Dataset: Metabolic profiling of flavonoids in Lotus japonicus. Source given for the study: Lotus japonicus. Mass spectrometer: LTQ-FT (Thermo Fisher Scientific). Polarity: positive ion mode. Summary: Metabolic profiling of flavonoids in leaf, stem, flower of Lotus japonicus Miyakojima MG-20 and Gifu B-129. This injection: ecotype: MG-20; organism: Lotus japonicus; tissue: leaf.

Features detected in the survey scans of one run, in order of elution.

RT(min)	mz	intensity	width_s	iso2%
50.12	551.4556	2.7e4	11	-
50.12	667.5401	2.6e4	13	-
50.12	449.3863	2.6e4	13	-
50.12	612.5087	2.5e4	12	-
50.12	595.4820	2.5e4	13	-
50.12	609.4975	2.5e4	15	-
50.12	725.5831	2.4e4	6	-
50.12	728.5936	2.3e4	12	-
50.12	537.4402	2.3e4	12	-
50.12	835.6192	2.2e4	9	-
50.12	769.6096	2.1e4	12	-
50.12	697.5518	2.1e4	12	-
50.12	640.5400	2.0e4	14	-
50.12	755.5937	1.8e4	13	-
50.12	827.6525	1.8e4	4	-
50.12	714.5778	1.8e4	7	-
50.12	256.2647	1.7e4	7	-
50.12	639.5093	1.7e4	11	-
50.12	626.5244	1.7e4	12	-
50.12	521.2373	1.6e4	18	-
50.12	566.4749	1.6e4	10	-
50.12	457.3529	1.5e4	11	-
50.14	631.4800	4.6e4	13	-
50.14	471.3682	4.5e4	10	-
50.14	573.4377	4.3e4	12	-
50.14	507.4287	3.1e4	14	-
50.18	284.1114	7.6e4	5	-
50.18	747.5649	3.0e4	11	-
50.18	279.1564	2.1e4	14	-
50.18	719.5119	2.1e4	8	-
50.18	487.3423	1.7e4	7	-
50.20	300.0858	6.3e4	10	-
50.20	645.4954	5.7e4	10	-
50.20	810.9227	4.0e4	10	-
50.20	703.5380	3.6e4	11	-
50.20	282.0961	3.2e4	8	-
50.20	607.2681	3.0e4	16	-
50.20	603.4274	2.9e4	10	-
50.20	777.5758	2.8e4	12	-
50.20	647.4539	2.8e4	10	-
50.20	575.3956	2.7e4	8	-
50.20	749.5238	2.4e4	8	-
50.20	589.4121	2.1e4	6	-
50.20	807.5654	1.8e4	6	-
50.20	681.5563	1.7e4	13	-
50.20	849.6350	1.7e4	11	-
50.21	587.4533	6.8e4	11	-
50.21	529.4107	6.4e4	10	-
50.21	617.4640	6.3e4	10	-
50.21	675.5065	5.8e4	11	-
50.21	733.5494	4.1e4	11	-
50.21	689.5222	3.9e4	11	-
50.21	559.4214	3.9e4	11	-
50.21	334.1876	3.6e4	10	-
50.21	661.4912	3.3e4	11	-
50.21	565.4712	3.3e4	14	-
50.21	691.4804	3.2e4	10	-
50.21	501.3793	2.9e4	11	-
50.21	791.5919	2.9e4	11	-
50.21	719.5332	2.8e4	14	-
50.21	633.4382	2.7e4	11	-
50.21	735.5082	2.6e4	6	-
50.21	298.0701	2.4e4	10	-
50.21	603.4482	2.4e4	10	-
50.21	545.3850	2.3e4	10	-
50.21	1123.6869	2.2e4	5	-
50.21	287.1633	2.1e4	13	-
50.21	677.4649	2.1e4	8	-
50.21	267.1450	2.0e4	10	-
50.21	761.5807	1.8e4	11	-
50.21	763.5395	1.7e4	8	-
50.21	705.5179	1.6e4	12	-
50.23	284.1120	8.9e4	9	-
50.23	271.1890	6.8e4	7	-
50.23	309.9990	5.3e4	8	-
50.23	308.0019	5.0e4	8	-
50.23	632.4835	2.3e4	13	-
50.23	311.9963	1.8e4	10	-
50.33	267.1452	1.8e4	14	-
50.50	260.1139	8.3e4	16	-
50.50	334.1883	6.4e4	11	-
50.50	308.0028	3.5e4	9	-
50.52	609.2855	2.8e4	6	-
50.52	379.0406	1.6e4	7	-
50.87	308.0021	4.0e4	13	-
50.90	540.9507	1.8e4	13	-
50.98	308.0020	7.0e4	12	-
50.98	309.9990	6.6e4	15	-
50.98	260.1140	6.0e4	11	-
50.98	540.6160	2.4e4	13	-
51.02	311.9962	2.2e4	15	-
51.06	1101.7029	4.1e4	9	23
51.08	811.9246	1.9e4	12	-
51.17	260.1144	5.0e4	10	-
51.17	380.0350	4.4e4	9	-
51.17	379.0413	2.3e4	9	-
51.17	377.0441	2.1e4	14	-
51.17	322.0363	1.6e4	17	-
51.19	611.2917	2.6e4	15	-
51.19	540.6169	2.0e4	5	-
51.24	308.0027	1.0e5	10	-
51.24	309.9998	9.7e4	10	-
51.24	531.2801	9.3e4	10	-
51.24	533.2780	4.2e4	15	-
51.24	311.9969	2.9e4	11	-
51.24	609.2705	2.3e4	11	-
51.24	304.6435	1.7e4	12	-
51.26	674.1378	6.9e4	10	47
51.26	672.1404	4.8e4	10	-
51.26	820.9867	3.5e4	13	-
51.26	484.9818	2.8e4	4	-
51.31	532.2824	2.8e4	15	-
51.36	815.9944	7.0e4	5	-
51.36	810.3915	2.2e4	7	-
51.36	841.3828	2.1e4	16	-
51.37	378.0400	9.8e4	5	-
51.39	821.0096	2.9e4	10	-
51.39	609.2774	2.3e4	9	-
51.39	312.0002	1.9e4	11	-
51.41	380.0407	2.0e4	9	-
51.44	376.0393	6.9e4	5	-
51.44	309.9987	6.5e4	5	-
51.44	308.0017	6.1e4	5	-
51.44	609.2670	2.6e4	12	-
51.45	378.0419	9.8e4	12	-
51.45	310.0024	7.5e4	10	-
51.45	533.2886	4.1e4	9	-
51.45	540.9630	2.5e4	12	-
51.45	561.2693	1.6e4	9	-
51.49	813.9979	3.3e4	10	-
51.51	1101.7006	6.3e4	12	-
51.51	376.0390	6.2e4	3	-
51.51	308.0014	6.0e4	3	6
51.51	820.9829	4.4e4	5	-
51.51	811.9226	3.4e4	12	-
51.51	816.9621	2.4e4	8	63
51.51	810.8931	2.2e4	7	-
51.51	260.1136	2.0e4	8	-
51.51	380.0330	1.9e4	3	-
51.52	531.2778	9.8e4	6	46
51.52	309.9988	8.7e4	3	-
51.52	817.9927	8.6e4	5	-
51.52	674.1335	7.4e4	9	47
51.52	672.1360	5.1e4	9	-
51.52	819.9895	4.8e4	9	-
51.52	481.9892	4.6e4	4	-
51.52	479.9917	3.1e4	5	-
51.52	484.9810	3.1e4	5	-
51.52	311.9960	2.8e4	12	-
51.52	609.2683	2.7e4	5	-
51.52	841.3796	2.6e4	18	19
51.54	924.9184	1.8e4	15	-
51.58	308.0009	4.4e4	4	-
51.58	814.9656	2.3e4	18	-
51.58	1113.0859	1.6e4	12	-
51.59	480.9778	1.8e4	6	-
51.63	611.3010	2.6e4	9	-
51.63	841.4004	1.9e4	10	-
51.65	531.2853	1.0e5	11	-
51.65	674.1466	6.5e4	9	-
51.65	672.1493	4.7e4	9	-
51.65	533.2848	4.4e4	11	-
51.65	676.1456	3.0e4	11	-
51.65	483.9940	2.2e4	11	-
51.66	309.9991	9.6e4	7	-
51.66	378.0377	9.4e4	8	-
51.66	820.9854	4.7e4	3	-
51.66	260.1146	3.2e4	8	-
51.66	322.0361	1.6e4	8	-
51.68	1101.7079	4.7e4	3	-
51.68	811.9244	3.6e4	3	-
51.70	376.0432	9.2e4	6	-
51.70	532.2899	2.4e4	9	-
51.72	378.0407	9.4e4	6	-
51.72	821.0044	4.1e4	10	-
51.72	540.6241	3.0e4	11	-
51.72	484.9897	3.0e4	28	-
51.74	310.0009	1.0e5	21	-
51.77	376.0402	9.3e4	4	-
51.77	378.0372	9.0e4	4	-
51.77	481.9900	4.8e4	4	-
51.77	304.6426	2.2e4	15	-
51.79	308.0017	9.3e4	6	-
51.79	609.2667	2.6e4	9	-
51.79	814.9650	2.4e4	6	-
51.79	816.9609	2.2e4	12	-
51.91	609.3150	4.8e4	10	-
52.02	304.6441	9.9e4	6	-
52.02	924.9199	9.6e4	4	61
52.02	1115.0886	8.2e4	5	-
52.02	340.1286	7.7e4	6	-
52.02	1163.6262	7.3e4	4	41
52.02	922.9224	6.9e4	4	-
52.02	995.4605	6.3e4	4	-
52.02	678.1297	5.7e4	5	-
52.02	482.9746	5.4e4	5	-
52.02	408.4963	5.2e4	5	-
52.02	405.4621	5.1e4	5	-
52.02	407.4979	4.9e4	5	-
52.02	405.2109	4.8e4	4	-
